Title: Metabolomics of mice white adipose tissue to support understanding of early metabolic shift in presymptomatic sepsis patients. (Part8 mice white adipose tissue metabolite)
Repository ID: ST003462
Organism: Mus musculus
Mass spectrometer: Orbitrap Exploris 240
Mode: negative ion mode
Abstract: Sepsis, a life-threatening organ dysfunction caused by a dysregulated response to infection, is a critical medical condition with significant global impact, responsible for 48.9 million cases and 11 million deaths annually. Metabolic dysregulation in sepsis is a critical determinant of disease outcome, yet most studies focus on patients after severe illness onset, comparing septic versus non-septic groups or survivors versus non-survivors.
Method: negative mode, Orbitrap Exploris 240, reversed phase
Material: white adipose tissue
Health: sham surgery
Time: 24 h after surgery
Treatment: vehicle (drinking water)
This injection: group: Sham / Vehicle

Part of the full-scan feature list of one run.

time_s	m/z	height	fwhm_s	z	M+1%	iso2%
3	169.925	1.3e5	11	-	-	-
3	347.832	1.1e5	6	-	-	-
3	349.829	9.4e4	5	-	-	-
5	213.915	2.1e5	9	-	-	-
5	219.952	6.4e4	15	-	-	-
5	146.931	5.5e4	23	-	-	-
5	143.935	1.5e5	63	-	-	-
5	91.912	9.9e4	62	-	-	-
5	188.942	6.1e4	16	-	-	-
6	92.920	5.3e4	17	-	-	-
6	321.872	5.0e4	15	-	-	-
6	209.927	4.3e4	20	-	-	-
7	656.715	1.8e5	13	1	32	13
7	308.864	1.8e5	14	-	-	-
7	144.943	1.3e5	20	-	-	-
7	494.790	1.2e5	18	1	25	42
7	150.983	1.2e5	18	-	-	-
7	554.720	9.9e4	9	1	17	-
7	102.934	9.7e4	8	-	-	-
7	328.827	8.6e4	16	-	-	-
7	184.957	7.1e4	16	-	-	-
7	335.862	7.0e4	15	-	-	-
7	408.789	5.7e4	13	-	-	-
7	292.869	3.8e4	13	-	-	-
8	304.869	2.4e5	56	-	-	-
8	307.856	2.2e5	58	-	-	-
8	511.793	1.7e5	18	-	-	-
8	465.787	1.5e5	56	-	-	-
8	338.859	1.0e5	20	-	-	-
8	349.868	7.7e4	16	-	-	-
8	232.931	7.0e4	59	-	-	-
8	145.941	7.0e4	25	-	-	-
8	362.875	6.6e4	61	-	-	-
8	262.858	6.6e4	9	-	-	-
8	104.929	5.2e4	23	-	-	-
8	147.939	4.7e4	18	-	-	-
9	348.859	2.1e5	56	-	-	-
9	330.887	8.8e4	13	-	-	-
9	100.904	6.5e4	12	-	-	-
9	100.953	5.1e4	13	-	-	-
9	611.717	5.6e4	16	-	-	-
10	466.792	5.4e4	56	-	-	-
11	453.786	9.1e4	56	-	-	-
11	562.728	4.7e4	21	-	-	-
11	476.819	4.5e4	13	-	-	-
11	280.869	3.7e4	16	-	-	-
12	100.905	1.1e5	16	-	-	-
13	234.761	1.7e5	13	-	-	-
13	178.880	8.1e4	14	-	-	-
13	121.913	6.6e4	14	-	-	-
13	236.759	6.0e4	14	-	-	-
14	159.869	1.3e5	30	-	-	-
15	138.860	9.0e4	16	-	-	-
15	316.870	3.6e4	14	-	-	-
16	154.947	1.6e5	53	-	-	-
16	230.766	1.4e5	14	-	-	-
16	255.770	6.5e4	11	-	-	-
17	461.795	1.2e5	52	-	-	-
17	270.866	4.1e4	23	-	-	-
19	196.941	1.1e5	46	-	-	-
19	416.797	9.0e4	44	-	-	-
19	200.933	8.2e4	54	-	-	-
19	168.946	3.9e4	43	-	-	-
20	197.940	1.1e5	45	-	-	-
20	172.938	4.4e4	37	-	-	-
21	346.865	5.7e4	56	-	-	-
21	142.947	5.3e4	40	-	-	-
22	129.936	1.7e5	4	-	-	-
22	123.902	1.7e5	62	-	-	-
22	133.907	1.1e5	5	-	-	-
22	103.920	5.3e4	62	-	-	-
22	210.879	4.4e4	3	-	-	-
22	195.907	3.7e4	47	-	-	-
24	345.868	4.0e4	9	-	-	-
25	116.928	1.8e5	4	-	-	-
27	199.936	6.3e4	41	-	-	-
29	116.928	1.9e5	6	-	-	-
29	463.794	1.4e5	46	-	-	-
29	315.864	1.1e5	48	-	-	-
29	226.900	6.3e4	55	-	-	-
29	151.897	4.1e4	46	-	-	-
29	169.945	3.5e4	34	-	-	-
29	133.907	1.1e5	9	-	-	-
29	418.796	3.7e4	47	-	-	-
32	155.910	6.3e4	47	-	-	-
33	145.881	7.1e4	42	-	-	-
35	189.871	1.4e5	44	-	-	-
35	213.873	9.9e4	44	-	-	-
35	143.884	9.3e4	43	-	-	-
38	236.930	1.0e5	62	-	-	-
38	169.907	7.3e4	47	-	-	-
38	255.822	4.7e4	34	-	-	-
41	163.847	1.8e5	41	-	-	-
41	209.834	1.5e5	41	-	-	-
41	238.875	9.8e4	37	-	-	-
41	252.916	7.9e4	58	-	-	-
41	275.918	5.9e4	33	-	-	-
42	116.928	1.8e5	11	-	-	-
42	161.850	1.7e5	42	-	-	-
42	191.867	3.5e4	43	-	-	-
45	199.899	2.3e5	54	-	-	-
45	187.874	1.9e5	44	-	-	-
45	219.863	1.6e5	42	-	-	-
47	242.888	5.4e4	43	-	-	-
48	309.856	4.4e4	41	-	-	-
49	136.902	4.2e4	60	-	-	-
51	455.786	3.8e4	29	-	-	-
51	500.784	3.7e4	22	-	-	-
51	123.878	9.4e4	42	-	-	-
51	352.853	7.2e4	57	-	-	-
51	148.919	5.4e4	62	-	-	-
51	210.879	4.1e4	20	-	-	-
52	133.907	1.1e5	25	-	-	-
52	197.808	6.7e4	40	-	-	-
52	195.811	5.2e4	32	-	-	-
52	240.872	3.8e4	29	-	-	-
53	148.879	8.0e4	42	-	-	-
53	265.890	6.9e4	20	-	-	-
53	165.844	6.5e4	40	-	-	-
53	228.846	6.0e4	36	-	-	-
53	293.885	5.9e4	28	-	-	-
53	283.856	4.2e4	16	-	-	-
54	102.934	8.4e4	13	-	-	-
54	233.931	1.6e5	62	-	-	-
54	223.902	1.3e5	55	-	-	-
54	160.893	5.0e4	12	-	-	-
55	136.910	2.6e5	10	-	-	-
55	126.881	2.6e5	7	-	-	-
55	344.866	2.5e5	6	1	14	-
55	170.871	2.4e5	7	-	-	-
55	128.878	1.8e5	7	-	-	-
55	334.838	1.5e5	7	1	19	39
55	172.868	1.4e5	8	-	-	-
55	187.861	1.4e5	6	-	-	-
55	326.830	1.4e5	7	-	-	-
55	231.871	1.0e5	61	-	-	-
55	164.836	9.9e4	7	-	-	-
55	182.897	9.8e4	10	-	-	-
55	189.858	9.6e4	7	-	-	-
55	197.890	8.8e4	7	-	-	-
55	138.907	8.8e4	9	-	-	-
55	349.868	8.6e4	7	-	-	-
55	153.900	8.4e4	6	-	-	-
55	92.920	8.2e4	5	-	-	-
55	163.929	7.9e4	5	-	-	-
55	215.926	6.9e4	7	-	-	-
55	207.919	6.4e4	5	-	-	-
55	212.882	6.2e4	8	-	-	-
55	149.887	5.6e4	7	-	-	-
55	159.894	5.6e4	14	-	-	-
55	248.887	5.5e4	8	-	-	-
55	238.858	5.5e4	5	-	-	-
55	335.862	4.8e4	8	-	-	-
55	339.838	4.7e4	6	-	-	-
55	270.866	4.5e4	6	-	-	-
55	188.908	4.4e4	7	-	-	-
55	185.845	4.2e4	9	-	-	-
55	343.870	4.0e4	6	-	-	-
55	199.887	3.7e4	6	-	-	-
55	171.941	3.6e4	5	-	-	-
56	141.868	4.7e4	7	-	-	-
56	153.913	1.8e5	47	-	-	-
56	263.866	4.8e4	56	-	-	-
56	141.913	4.5e4	52	-	-	-
57	210.885	7.9e4	7	-	-	-
57	498.785	6.2e4	56	-	-	-
57	237.930	5.0e4	61	-	-	-
57	342.871	4.9e4	7	-	-	-
57	298.835	4.5e4	6	-	-	-
57	316.801	4.4e4	7	-	-	-
57	203.906	3.5e4	12	-	-	-
58	183.848	7.6e4	6	-	-	-
58	193.877	5.3e4	9	-	-	-
58	328.828	5.0e4	7	-	-	-
58	265.851	4.9e4	44	-	-	-
58	240.855	3.5e4	8	-	-	-
58	221.842	1.3e5	44	-	-	-
58	257.819	5.6e4	42	-	-	-
59	246.965	7.1e4	7	-	-	-
60	466.816	5.3e4	5	-	-	-
60	294.880	2.2e5	4	1	25	40
60	220.909	6.5e4	36	-	-	-
60	317.886	6.5e4	3	-	-	-
60	205.936	6.2e4	48	-	-	-
60	303.913	6.1e4	26	-	-	-
60	365.884	5.8e4	4	-	-	-
60	297.878	4.6e4	3	-	-	-
60	310.857	4.0e4	4	-	-	-
60	260.919	3.8e4	4	-	-	-
61	418.894	2.7e5	3	1	23	15
61	163.941	2.5e5	59	-	-	-
61	402.917	2.3e5	3	1	30	31
61	434.869	2.3e5	4	1	13	24
61	302.874	2.0e5	3	-	-	-
61	178.949	2.0e5	3	-	-	-
61	179.936	1.6e5	61	-	-	-
61	131.984	1.4e5	3	-	-	-
61	548.852	1.1e5	3	-	-	-
61	306.869	1.1e5	3	-	-	-
61	532.875	9.6e4	3	-	-	-
